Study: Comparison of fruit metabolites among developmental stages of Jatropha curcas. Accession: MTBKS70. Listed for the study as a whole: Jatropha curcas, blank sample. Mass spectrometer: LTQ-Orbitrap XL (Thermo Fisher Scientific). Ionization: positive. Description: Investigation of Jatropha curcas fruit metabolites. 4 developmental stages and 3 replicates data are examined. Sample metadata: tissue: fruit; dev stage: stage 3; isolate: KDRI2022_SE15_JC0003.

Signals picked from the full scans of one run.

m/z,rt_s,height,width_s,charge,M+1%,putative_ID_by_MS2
130.008,17,1.1e6,10,-,-,
102.091,25,2.2e6,21,-,-,
130.008,25,1.2e6,17,-,-,
132.004,25,4.9e5,10,-,-,
102.013,25,4.1e5,13,-,-,
143.040,29,7.9e5,13,-,-,
102.013,38,3.8e5,10,-,-,
158.003,40,5.9e6,13,-,-,
177.034,40,1.1e6,37,-,-,
143.040,42,8.7e5,21,-,-,
158.003,46,5.6e6,35,-,-,
158.003,48,5.6e6,6,-,-,
132.004,50,4.4e5,100,1,3,
102.091,54,2.2e6,12,-,-,
130.008,58,1.1e6,8,-,-,
102.091,60,2.1e6,14,-,-,
102.091,68,2.2e6,16,-,-,
171.149,69,4.6e5,23,-,-,
102.091,81,2.2e6,10,-,-,
102.013,81,3.9e5,18,-,-,
102.091,85,2.4e6,18,-,-,
143.040,85,8.4e5,51,-,-,
158.003,93,5.1e6,22,-,-,
121.122,93,4.5e5,18,-,-,
102.091,95,2.7e6,22,-,-,
102.091,101,2.3e6,10,-,-,
177.034,101,1.1e6,16,1,6,
121.122,105,6.1e5,14,-,-,
158.003,115,4.6e6,16,-,-,
177.034,115,1.1e6,8,-,-,
130.008,115,7.8e5,44,-,-,
177.034,125,1.2e6,12,-,-,
121.122,127,8.2e5,20,-,-,
143.040,135,5.5e5,54,-,-,
121.122,139,9.1e5,10,-,-,
158.003,141,4.2e6,26,-,-,
102.091,143,2.8e6,40,-,-,
121.122,143,9.6e5,10,-,-,
158.003,159,3.9e6,12,-,-,
177.034,159,1.1e6,32,-,-,
103.112,161,4.0e5,8,-,-,
103.112,167,5.2e5,16,-,-,
121.122,171,1.3e6,30,-,-,
102.091,173,2.4e6,12,-,-,
158.003,175,3.6e6,24,-,-,
130.008,175,5.3e5,32,-,-,
171.149,185,4.8e5,86,-,-,
102.091,187,3.1e6,20,-,-,
177.034,187,1.0e6,20,1,6,
103.112,191,5.8e5,12,-,-,
121.122,194,1.6e6,12,-,-,
158.003,206,3.2e6,32,-,-,
102.091,210,3.2e6,20,-,-,
121.122,210,1.8e6,24,-,-,
103.112,210,6.1e5,34,-,-,
102.091,226,3.0e6,14,-,-,
121.122,228,1.8e6,16,-,-,
177.034,238,9.2e5,33,-,-,
130.008,240,3.8e5,22,-,-,
102.091,244,2.6e6,8,-,-,
158.003,250,2.8e6,29,-,-,
121.122,250,1.8e6,8,-,-,
130.008,262,3.8e5,15,-,-,
103.112,264,6.8e5,39,-,-,
102.091,268,3.2e6,13,-,-,
121.122,268,2.1e6,11,-,-,
103.112,269,7.3e5,11,-,-,
102.091,275,2.9e6,22,-,-,
151.035,277,5.6e5,7,-,-,
110.008,277,4.0e5,7,-,-,
121.122,279,1.9e6,30,-,-,
152.036,281,1.5e6,5,-,-,
548.270,281,6.2e5,13,3,50,
156.014,281,5.6e5,5,-,-,
129.040,282,1.2e6,7,-,-,
110.009,284,2.1e7,6,-,-,
110.009,285,2.3e7,10,-,-,
151.035,287,4.9e7,10,1,0,
170.066,287,1.1e7,9,-,-,
128.019,287,4.5e6,14,1,11,
129.020,287,5.3e5,14,-,-,
187.082,288,8.8e5,17,1,6,
337.970,288,5.4e5,14,2,24,
130.522,288,3.9e5,17,-,-,
110.009,290,3.1e7,12,1,13,
265.016,290,8.5e6,14,1,24,
128.020,290,4.6e6,12,1,11,
169.046,290,1.8e6,15,1,5,
423.955,290,1.1e6,12,1,42,
268.948,290,7.7e5,14,-,-,
309.975,290,7.6e5,14,1,31,
382.929,290,5.8e5,10,-,-,
147.051,290,5.6e5,15,1,14,
197.041,290,4.7e5,15,1,13,
189.097,290,4.6e5,15,1,11,
110.009,291,3.4e7,9,1,12,
170.067,291,1.3e7,7,1,6,
223.989,291,1.2e7,14,1,25,
152.036,291,6.2e6,14,1,7,
284.047,291,4.0e6,14,1,25,
156.014,291,2.7e6,14,1,11,
242.000,291,2.5e6,14,1,23,
129.040,291,2.2e6,10,1,4,
171.067,291,1.6e6,14,1,8,
243.020,291,9.9e5,14,1,24,
200.973,291,9.0e5,14,-,-,
151.038,291,6.8e5,9,1,10,
182.963,291,5.7e5,14,1,22,
303.078,291,4.1e5,14,1,22,
140.962,293,7.8e5,11,-,-,
254.942,293,6.3e5,10,1,11,
181.989,293,5.4e5,11,-,-,
295.969,293,3.9e5,10,-,-,
151.036,294,4.5e7,9,1,6,
547.936,297,6.6e5,12,3,107,
103.112,297,5.9e5,7,-,-,
102.091,301,3.0e6,13,-,-,
121.122,301,2.1e6,14,1,8,
177.034,304,3.9e5,13,1,11,
158.003,306,1.3e6,24,1,4,
103.112,308,8.1e5,17,1,7,
171.149,308,4.3e5,26,1,11,
147.113,308,4.2e5,8,-,-,
102.091,310,2.7e6,8,1,6,
147.113,312,1.8e6,8,1,6,
810.415,314,2.6e6,23,2,89,
121.122,314,2.1e6,19,-,-,
133.097,314,1.1e6,12,1,5,
102.091,316,2.8e6,10,1,6,
106.951,322,7.6e5,8,-,-,
190.912,323,1.2e6,12,-,-,
212.842,323,4.5e5,7,-,-,
274.873,325,1.5e6,12,1,3,
358.835,325,8.6e5,13,1,4,
526.758,325,8.4e5,12,1,7,
442.796,325,7.8e5,12,1,6,
122.925,327,1.7e7,6,1,1,
694.681,327,5.8e5,12,1,12,
610.719,327,5.6e5,12,1,7,
273.136,327,5.2e5,23,1,16,
778.642,327,4.9e5,12,1,23,
290.847,328,9.8e6,11,1,3,
206.886,328,9.0e6,11,1,2,
542.732,328,3.4e6,10,1,7,
374.809,328,2.1e6,11,1,4,
794.617,328,9.7e5,10,1,32,
122.925,330,2.0e7,8,1,1,
458.770,330,2.9e6,10,1,5,
626.693,330,1.4e6,10,1,6,
710.655,330,1.2e6,10,1,23,
878.578,330,8.1e5,8,1,38,
962.540,330,5.1e5,8,1,40,
189.160,331,4.0e5,7,-,-,
175.119,333,1.2e6,9,1,5,
342.106,333,5.0e5,9,1,11,
336.949,335,1.5e6,7,1,7,
304.150,335,1.4e6,9,1,11,
1139.653,335,6.7e5,14,1,66,
201.993,337,9.6e5,9,1,5,
221.024,337,5.2e5,9,-,-,
298.993,339,2.4e6,11,1,6,
810.415,339,1.4e6,25,2,83,
106.050,339,7.6e5,8,-,-,
268.103,339,4.1e5,9,-,-,
235.181,341,5.0e6,25,1,14,
103.112,341,7.0e5,30,1,7,
381.079,341,5.2e5,8,-,-,
102.091,343,2.5e6,25,-,-,
366.080,343,1.0e6,7,-,-,
261.037,343,8.4e5,11,-,-,
219.027,343,8.3e5,11,1,7,
140.011,343,6.6e5,6,-,-,
243.026,343,5.3e5,11,1,5,
393.001,343,4.9e5,11,1,8,
399.144,343,3.9e5,7,-,-,
106.050,344,5.0e6,7,1,4,
279.047,344,4.1e6,7,1,6,
147.076,344,1.1e6,5,-,-,
196.961,344,1.0e6,9,-,-,
416.873,344,1.0e6,9,-,-,
1101.696,344,4.6e5,11,1,63,
134.045,346,1.9e7,7,1,8,
376.038,346,1.9e6,25,1,15,
159.042,346,9.0e5,11,-,-,
380.032,346,5.8e5,23,1,16,
116.034,348,3.9e6,8,1,4,
394.074,348,9.2e5,7,1,11,
164.092,348,4.7e5,7,-,-,
549.910,348,4.2e5,7,-,-,
134.045,350,3.6e7,9,1,4,
116.034,350,3.6e6,9,1,4,
148.080,350,1.5e6,12,1,2,
267.082,350,4.8e5,7,-,-,
306.058,350,4.4e5,9,-,-,
147.076,351,3.3e7,8,1,5,
130.050,351,4.4e6,7,1,5,
104.107,351,9.9e5,5,-,-,
120.066,351,7.0e5,5,-,-,
185.032,353,7.8e5,7,-,-,
293.146,353,5.8e5,7,-,-,
104.071,353,5.0e5,5,-,-,
130.050,355,3.6e6,13,1,6,
121.122,355,2.3e6,30,-,-,
145.050,356,7.0e5,5,-,-,
163.060,356,6.8e5,5,-,-,
198.097,356,4.2e5,5,-,-,
104.107,358,1.8e7,5,1,6,
104.071,358,1.5e7,8,1,4,
120.066,358,4.5e6,6,1,5,
261.037,358,1.8e6,10,1,7,
184.073,358,1.2e6,8,1,5,
134.081,358,7.5e5,5,1,6,
102.055,358,5.4e5,14,1,5,
414.046,358,5.3e5,8,1,11,
104.107,359,2.0e7,7,1,5,
163.060,359,4.7e6,5,-,-,
127.039,359,8.4e5,5,-,-,
113.000,359,4.3e5,10,-,-,
148.061,361,1.9e7,9,1,6,
104.071,361,1.6e7,7,1,4,
104.107,361,1.6e7,9,1,7,
361.134,363,5.0e5,14,1,13,
343.124,365,4.1e6,12,1,14,
146.053,365,5.0e5,9,-,-,
163.060,367,8.3e6,20,1,7,
145.050,367,7.7e6,7,1,7,
223.118,367,2.0e6,21,1,10,
258.110,367,1.0e6,9,1,10,
417.160,367,7.2e5,9,1,13,
255.108,367,5.9e5,9,1,6,
241.128,367,5.0e5,14,1,8,
490.177,368,4.0e5,19,-,-,
325.103,370,6.2e5,9,1,13,
325.113,372,7.4e7,11,1,14,
145.050,372,8.6e6,20,1,7,
289.092,372,5.4e6,11,1,12,
127.039,372,3.9e6,16,1,6,
649.219,372,1.9e6,11,1,22,
342.140,372,1.8e6,11,1,12,
271.081,372,1.6e6,11,1,12,
487.166,372,1.3e6,12,1,18,
259.081,372,1.0e6,11,1,10,
253.071,372,8.2e5,11,1,10,
307.103,372,6.9e5,14,1,14,
504.193,372,4.9e5,11,1,17,
223.060,372,4.7e5,11,1,12,
198.097,374,4.1e6,16,1,6,
180.087,374,2.9e6,14,1,6,
204.087,375,1.9e7,7,1,9,
219.027,375,2.3e6,20,1,6,
153.076,375,4.3e5,14,-,-,
290.076,377,7.1e5,11,2,25,
385.092,379,2.2e6,11,1,12,
127.039,379,2.2e6,7,-,-,
121.122,379,2.1e6,11,-,-,
129.066,379,1.2e6,5,1,14,
146.081,379,8.1e5,9,1,5,
203.053,379,7.6e5,18,1,7,
565.156,379,6.5e5,9,1,14,
176.092,379,6.1e5,9,1,7,
102.092,381,1.9e6,9,-,-,
381.079,384,2.8e6,28,-,-,
255.107,384,2.7e6,9,1,10,
121.122,384,2.3e6,17,-,-,
272.134,384,1.7e6,9,1,10,
134.081,384,9.2e5,18,1,5,
365.105,384,6.5e5,29,1,14,
293.063,384,4.8e5,7,-,-,
360.150,386,1.1e7,19,1,14,
102.091,386,2.6e6,13,-,-,
702.267,386,1.7e6,19,-,-,
723.196,386,4.8e5,21,1,28,
163.060,388,4.2e6,22,-,-,
343.124,388,2.8e6,17,1,13,
522.203,388,1.2e6,11,1,19,
388.181,388,7.7e5,11,1,13,
685.240,388,7.5e5,15,1,23,
116.071,388,6.7e5,6,-,-,
505.176,388,5.6e5,13,1,20,
342.140,388,5.5e5,10,-,-,
523.187,388,3.9e5,15,1,20,
174.076,390,6.6e5,10,1,7,
160.097,390,6.3e5,6,-,-,
116.071,392,4.3e6,10,1,7,
1044.383,392,9.6e5,17,1,38,
458.187,392,6.2e5,8,1,16,
145.050,394,4.6e6,31,-,-,
102.091,394,2.6e6,14,-,-,
148.097,394,5.3e5,12,1,5,
703.270,394,4.9e5,19,1,21,
547.145,394,4.3e5,28,-,-,
593.192,396,4.0e5,10,1,28,
102.091,398,2.8e6,52,-,-,
315.129,398,1.2e6,10,1,11,
103.112,398,7.9e5,41,-,-,
332.155,398,4.2e5,10,-,-,
161.092,398,3.9e5,12,-,-,
153.076,400,1.3e6,12,1,8,
205.118,400,1.1e6,10,1,8,
193.071,402,2.9e6,10,1,7,
138.055,402,7.9e5,6,-,-,
189.039,402,6.1e5,10,1,8,
210.097,402,6.0e5,10,-,-,
601.156,402,5.0e5,8,-,-,
335.064,402,4.2e5,8,-,-,
121.122,404,2.2e6,12,-,-,
428.037,404,6.7e5,20,1,11,
263.016,406,1.5e6,18,1,9,
397.092,406,4.7e5,14,1,11,
138.055,408,9.3e6,10,1,7,
242.087,408,2.4e6,22,1,7,
189.039,408,7.4e5,15,1,6,
247.042,408,6.0e5,16,1,9,
207.050,408,5.5e5,22,-,-,
225.061,408,4.2e5,20,-,-,
160.097,408,3.9e5,18,-,-,
224.077,410,8.5e5,24,1,8,
175.108,414,6.2e6,6,1,15,
372.545,414,4.7e5,9,2,27,
238.038,416,5.4e5,9,-,-,
103.112,419,7.9e5,21,-,-,
255.098,419,6.8e5,10,1,5,
158.003,419,6.2e5,29,-,-,
102.091,423,2.8e6,8,-,-,
385.092,423,4.6e5,25,-,-,
121.122,427,2.4e6,23,-,-,
146.045,427,7.4e5,8,-,-,
210.061,427,6.4e5,8,-,-,
256.081,427,5.2e5,12,1,12,
330.139,429,7.4e5,10,-,-,
325.043,429,4.8e5,8,-,-,
332.562,431,1.6e6,6,2,20,
244.093,431,1.3e6,12,-,-,
664.116,431,1.1e6,6,1,19,
348.070,431,1.0e6,6,-,-,
725.235,431,9.3e5,6,1,29,
103.112,431,8.3e5,14,-,-,
265.092,431,7.7e5,6,-,-,
662.214,431,6.8e5,8,1,26,
232.118,431,4.1e5,6,-,-,
118.086,433,1.5e6,8,-,-,
174.076,433,9.6e5,8,-,-,
340.124,433,7.7e5,8,-,-,
238.092,433,5.0e5,12,-,-,
118.086,435,4.9e6,7,1,6,
160.097,435,2.7e6,7,1,7,
136.062,435,1.6e6,6,1,6,
540.612,435,5.1e5,356,-,-,
130.086,437,4.2e5,7,-,-,
293.008,439,3.4e6,17,1,9,
154.002,439,4.9e5,17,-,-,
248.982,439,3.8e5,26,-,-,
144.102,441,8.2e5,5,-,-,C7H14NO2+
473.072,441,5.2e5,20,1,18,
102.091,446,2.4e6,9,-,-,
144.102,446,2.0e6,13,1,7,C7H14NO2+
339.050,446,7.0e5,42,1,10,
127.039,460,6.6e5,26,-,-,
102.091,466,2.8e6,24,-,-,
204.992,468,5.6e5,44,-,-,
102.091,470,2.8e6,8,-,-,
103.112,470,9.3e5,14,-,-,
118.086,470,5.1e5,16,1,5,
1101.696,470,3.8e5,787,1,72,
158.003,473,9.5e5,31,-,-,
121.122,477,2.6e6,28,-,-,
163.060,479,1.2e6,26,-,-,
158.003,483,1.2e6,10,-,-,
127.039,483,6.1e5,12,-,-,
158.003,491,1.2e6,10,-,-,
177.034,491,4.5e5,16,-,-,
102.091,493,2.8e6,22,-,-,
127.039,493,5.8e5,36,-,-,
177.034,507,5.2e5,16,-,-,
102.091,509,3.0e6,14,-,-,
163.060,509,9.8e5,76,-,-,
307.083,511,7.5e5,59,2,26,
811.417,513,1.3e6,357,-,-,
121.122,515,2.9e6,24,-,-,
177.034,515,5.2e5,18,-,-,
102.091,519,2.7e6,8,-,-,
121.122,519,2.5e6,6,-,-,
150.058,521,4.4e5,26,1,5,
121.122,525,2.8e6,8,-,-,
103.112,527,9.7e5,37,-,-,
121.122,529,2.8e6,10,-,-,
127.039,533,4.8e5,18,-,-,
144.102,533,3.8e5,18,1,10,
222.061,535,7.2e5,20,1,8,
102.091,537,3.0e6,8,-,-,
121.122,537,2.7e6,18,-,-,
171.149,539,4.4e5,229,-,-,
145.050,541,1.2e6,14,-,-,
177.034,541,5.0e5,31,-,-,
102.091,547,2.8e6,13,-,-,
193.034,549,6.4e5,8,1,8,
409.019,553,1.2e6,17,1,12,
215.016,555,4.9e5,23,-,-,
121.122,556,3.0e6,23,-,-,
102.091,556,2.9e6,14,-,-,
